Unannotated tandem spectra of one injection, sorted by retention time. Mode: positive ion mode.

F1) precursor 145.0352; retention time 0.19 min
{"msms": [[56.9653,4],[62.9294,2],[84.9598,100],[85.9631,2],[97.0076,5],[102.9703,21],[118.9674,2],[120.9808,8],[121.9662,16],[122.0193,59]]}

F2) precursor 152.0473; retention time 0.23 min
{"msms": [[58.0655,17],[59.0734,30],[70.9421,6],[100.0243,12],[107.9601,9],[111.9684,16],[128.0192,21],[129.0203,6],[129.9789,9],[152.0472,100]]}

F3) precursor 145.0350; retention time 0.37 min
{"msms": [[56.9652,3],[62.9293,2],[84.9598,100],[85.9631,2],[97.0076,4],[102.9702,22],[104.0085,2],[120.9807,8],[121.9661,12],[122.0192,66]]}

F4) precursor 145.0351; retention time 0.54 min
{"msms": [[56.9653,3],[62.9294,3],[84.9598,100],[85.9630,3],[97.0076,6],[102.9702,22],[104.0085,2],[120.9808,8],[121.9661,17],[122.0192,76]]}

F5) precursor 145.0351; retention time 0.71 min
{"msms": [[56.9653,3],[62.9294,2],[84.9597,100],[85.9631,3],[97.0076,5],[102.9702,20],[104.0085,2],[120.9808,8],[121.9661,14],[122.0192,67]]}

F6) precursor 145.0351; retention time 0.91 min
{"msms": [[56.9653,3],[62.9293,2],[84.9598,100],[85.9630,2],[97.0077,5],[102.9702,20],[104.0085,2],[120.9808,8],[121.9662,13],[122.0192,69]]}

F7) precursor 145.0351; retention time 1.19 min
{"msms": [[56.9652,4],[62.9294,2],[84.9598,100],[85.9631,2],[97.0076,5],[102.9702,21],[104.0086,2],[120.9808,8],[121.9661,12],[122.0192,61]]}

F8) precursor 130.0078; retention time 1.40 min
{"msms": [[77.9989,9],[84.0809,7],[87.0041,100],[88.9526,11],[96.0093,11],[97.0076,26],[107.9504,5],[113.9636,31],[120.0236,6],[125.9609,5]]}

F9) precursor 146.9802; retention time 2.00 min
{"msms": [[64.9276,18],[69.0337,3],[84.9596,4],[88.9525,3],[105.9536,6],[121.9659,3],[122.0189,4],[123.9643,100],[124.0149,21],[146.9803,4]]}

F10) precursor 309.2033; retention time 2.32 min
{"msms": [[59.0496,13],[90.9766,16],[149.1051,7],[178.9913,7],[206.0883,8],[287.0975,8],[309.2033,100]]}

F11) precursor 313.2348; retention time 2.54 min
{"msms": [[57.0704,7],[95.0855,5],[98.9842,5],[107.9669,4],[123.0807,4],[161.1331,3],[172.2059,10],[259.2018,3],[279.2313,4],[313.2344,100]]}

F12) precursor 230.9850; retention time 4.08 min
{"msms": [[87.0441,45],[89.0424,3],[90.9765,30],[104.0331,4],[110.1123,3],[135.0028,17],[162.9978,100],[172.0964,9]]}

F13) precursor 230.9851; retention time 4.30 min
{"msms": [[53.0181,3],[87.0441,48],[90.9768,41],[135.0030,22],[162.9978,100],[170.9509,4],[172.0965,23],[228.0536,5]]}

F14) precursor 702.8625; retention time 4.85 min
{"msms": [[90.9765,38],[119.1064,4],[158.9638,50],[226.9514,100],[294.3128,4],[294.9411,5],[362.9267,10],[583.8433,5]]}

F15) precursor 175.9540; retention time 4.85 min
{"msms": [[62.9827,5],[90.9765,14],[107.9667,100]]}

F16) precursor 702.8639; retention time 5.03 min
{"msms": [[90.9766,64],[93.1080,4],[97.1271,4],[146.0992,4],[158.9639,62],[226.9516,100],[231.2719,4],[318.1322,5],[362.9263,9]]}

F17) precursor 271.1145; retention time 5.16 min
{"msms": [[135.0028,47],[162.9977,13],[271.1145,100]]}

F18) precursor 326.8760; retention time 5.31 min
{"msms": [[90.9766,100],[124.0612,1],[158.9640,13]]}

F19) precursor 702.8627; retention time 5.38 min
{"msms": [[90.9764,44],[158.9640,43],[226.9310,6],[226.9516,100],[247.2309,4],[362.9267,15],[440.1137,4],[474.4077,4],[564.7068,4],[585.7330,4]]}

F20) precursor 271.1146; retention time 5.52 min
{"msms": [[135.0027,62],[162.9976,37],[184.8898,8],[190.8106,7],[271.1145,100]]}

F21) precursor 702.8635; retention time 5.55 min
{"msms": [[90.9766,62],[130.0298,4],[142.9034,3],[148.1629,3],[158.9643,56],[226.9515,100],[294.9393,6],[362.9248,16],[622.7539,5],[648.8477,4]]}

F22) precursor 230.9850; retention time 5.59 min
{"msms": [[52.9087,5],[58.0655,4],[83.8962,5],[87.0440,32],[90.9768,39],[119.9295,5],[135.0024,17],[162.9977,100],[172.0965,20],[190.0966,6]]}

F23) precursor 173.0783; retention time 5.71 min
{"msms": [[59.9530,1],[86.0599,1],[87.0441,44],[88.0473,3],[90.9765,2],[130.0608,3],[173.0784,100]]}

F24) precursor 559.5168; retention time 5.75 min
{"msms": [[90.9766,6],[135.0031,26],[274.1982,7],[528.5188,8],[559.5181,100]]}

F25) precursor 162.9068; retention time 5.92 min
{"msms": [[81.0447,100],[87.0441,87],[90.9768,71],[95.0603,55],[102.0911,75],[105.0335,85],[113.9638,60],[121.0757,74],[122.0712,87],[131.8283,59]]}

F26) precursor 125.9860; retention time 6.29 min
{"msms": [[56.9652,8],[67.9352,14],[83.0129,3],[84.9598,100],[85.9454,6],[102.9482,3],[102.9702,17],[103.9559,5],[120.9807,5],[121.9664,2]]}

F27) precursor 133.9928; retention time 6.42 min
{"msms": [[51.9404,17],[89.0019,29],[90.0007,100],[90.0194,13],[91.0005,29],[98.0073,19],[99.0060,58],[100.0057,14],[101.0109,10],[119.9576,18]]}

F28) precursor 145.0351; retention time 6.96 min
{"msms": [[56.9652,4],[62.9294,3],[84.9597,100],[85.9632,3],[97.0076,6],[102.9702,21],[103.9556,2],[120.9807,8],[121.9661,21],[122.0192,68]]}

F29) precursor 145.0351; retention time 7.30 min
{"msms": [[56.9652,4],[62.9294,3],[84.9598,100],[85.9631,3],[97.0075,5],[102.9702,20],[103.9556,2],[120.9808,9],[121.9661,18],[122.0192,69]]}

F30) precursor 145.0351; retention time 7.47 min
{"msms": [[56.9653,3],[62.9294,2],[84.9597,100],[85.9631,2],[86.9556,2],[97.0076,5],[102.9702,20],[120.9808,8],[121.9661,16],[122.0192,66]]}

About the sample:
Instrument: Q Exactive
This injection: run type: blank
Title: SEED - Fpr1
Tags: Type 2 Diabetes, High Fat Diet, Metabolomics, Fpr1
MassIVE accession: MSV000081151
